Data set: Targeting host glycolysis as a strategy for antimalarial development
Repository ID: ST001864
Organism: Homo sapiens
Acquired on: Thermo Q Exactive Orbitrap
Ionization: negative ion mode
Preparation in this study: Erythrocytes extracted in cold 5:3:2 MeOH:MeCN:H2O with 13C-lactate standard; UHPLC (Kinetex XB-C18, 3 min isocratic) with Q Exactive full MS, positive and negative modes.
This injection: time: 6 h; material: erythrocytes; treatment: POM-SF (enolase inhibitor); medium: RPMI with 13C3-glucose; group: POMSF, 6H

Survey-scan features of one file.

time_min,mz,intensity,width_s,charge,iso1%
0.09,68.012,1.5e6,12,-,-
0.09,60.015,1.4e6,4,-,-
0.09,136.050,8.9e4,6,-,-
0.12,60.016,1.5e6,3,-,-
0.14,83.023,1.2e6,9,-,-
0.14,65.997,2.9e5,4,-,-
0.16,75.007,7.7e5,9,-,-
0.16,237.972,9.4e3,13,-,-
0.16,152.967,8.6e3,21,-,-
0.20,61.019,1.6e4,5,-,-
0.20,170.027,9.2e3,6,-,-
0.21,136.050,8.6e4,7,-,-
0.21,154.995,8.8e3,18,-,-
0.22,60.015,1.5e6,15,1,1
0.25,112.050,1.4e5,31,-,-
0.26,83.023,1.1e6,5,-,-
0.26,91.028,9.4e4,5,-,-
0.30,85.003,7.9e5,7,-,-
0.31,75.007,7.5e5,8,-,-
0.31,98.023,6.7e5,9,-,-
0.31,136.050,9.2e4,3,-,-
0.31,60.018,2.2e4,3,-,-
0.33,118.925,2.7e4,10,-,-
0.33,116.042,9.0e3,51,-,-
0.38,170.027,8.8e3,8,-,-
0.43,68.012,1.3e6,5,-,-
0.45,136.050,8.7e4,8,-,-
0.46,83.023,1.1e6,10,-,-
0.46,85.003,8.3e5,5,-,-
0.46,98.023,6.7e5,13,-,-
0.46,72.991,4.4e5,10,-,-
0.46,74.023,2.4e5,5,-,-
0.46,115.075,1.2e5,22,-,-
0.46,91.028,1.0e5,16,-,-
0.49,60.016,1.3e6,3,-,-
0.50,83.023,1.1e6,3,-,-
0.51,85.003,8.3e5,6,-,-
0.51,124.998,9.0e3,19,-,-
0.53,60.015,1.4e6,8,-,-
0.53,83.023,1.2e6,2,-,-
0.53,75.007,7.6e5,6,-,-
0.53,100.002,1.7e5,64,-,-
0.53,237.973,1.5e4,14,-,-
0.53,80.000,8.6e3,15,-,-
0.55,134.023,8.7e3,51,-,-
0.57,91.028,8.0e4,5,-,-
0.58,60.016,1.3e6,3,-,-
0.64,83.023,1.1e6,5,-,-
0.64,75.007,7.7e5,6,-,-
0.66,85.003,8.4e5,10,-,-
0.66,98.023,7.0e5,7,-,-
0.66,136.050,9.0e4,14,-,-
0.66,116.049,1.0e4,21,-,-
0.66,270.942,9.0e3,60,-,-
0.68,60.018,2.7e4,5,-,-
0.68,269.248,1.1e4,30,-,-
0.70,108.027,8.6e3,25,-,-
0.71,60.015,1.5e6,6,-,-
0.71,239.103,9.0e3,36,-,-
0.72,75.007,7.8e5,5,-,-
0.72,72.991,4.4e5,20,-,-
0.72,112.050,1.2e5,30,-,-
0.72,91.028,9.6e4,7,-,-
0.72,208.061,9.3e3,33,-,-
0.72,168.077,8.9e3,20,-,-
0.74,60.015,1.4e6,4,-,-
0.74,68.012,1.4e6,5,-,-
0.74,83.023,1.2e6,9,-,-
0.74,98.023,6.6e5,9,-,-
0.74,203.081,2.4e5,18,1,11
0.74,96.007,1.7e5,27,-,-
0.74,118.925,2.6e4,42,-,-
0.74,187.096,9.9e3,55,-,-
0.74,170.027,9.4e3,8,-,-
0.78,275.966,8.9e3,42,-,-
0.79,75.007,7.3e5,9,-,-
0.79,180.076,8.8e3,9,-,-
0.80,68.012,1.3e6,5,-,-
0.80,116.927,1.2e6,24,-,-
0.80,112.984,4.5e5,20,-,-
0.82,60.015,1.4e6,6,-,-
0.82,83.023,1.1e6,6,-,-
0.82,74.023,2.3e5,6,-,-
0.83,60.987,1.1e4,27,-,-
0.83,237.973,1.1e4,24,-,-
0.83,187.071,9.8e3,8,-,-
0.87,60.018,2.4e4,5,-,-
0.88,85.003,7.5e5,5,-,-
0.88,98.023,6.4e5,3,-,-
0.88,115.075,1.3e5,33,-,-
0.88,232.868,1.0e4,13,-,-
0.92,98.023,6.4e5,4,-,-
0.93,68.012,1.3e6,8,-,-
0.93,83.023,1.0e6,5,-,-
0.93,75.007,7.1e5,10,-,-
0.93,136.050,8.3e4,13,-,-
0.95,85.003,7.6e5,7,-,-
0.96,68.012,1.4e6,3,-,-
0.97,60.016,1.3e6,3,-,-
1.00,60.015,1.4e6,5,-,-
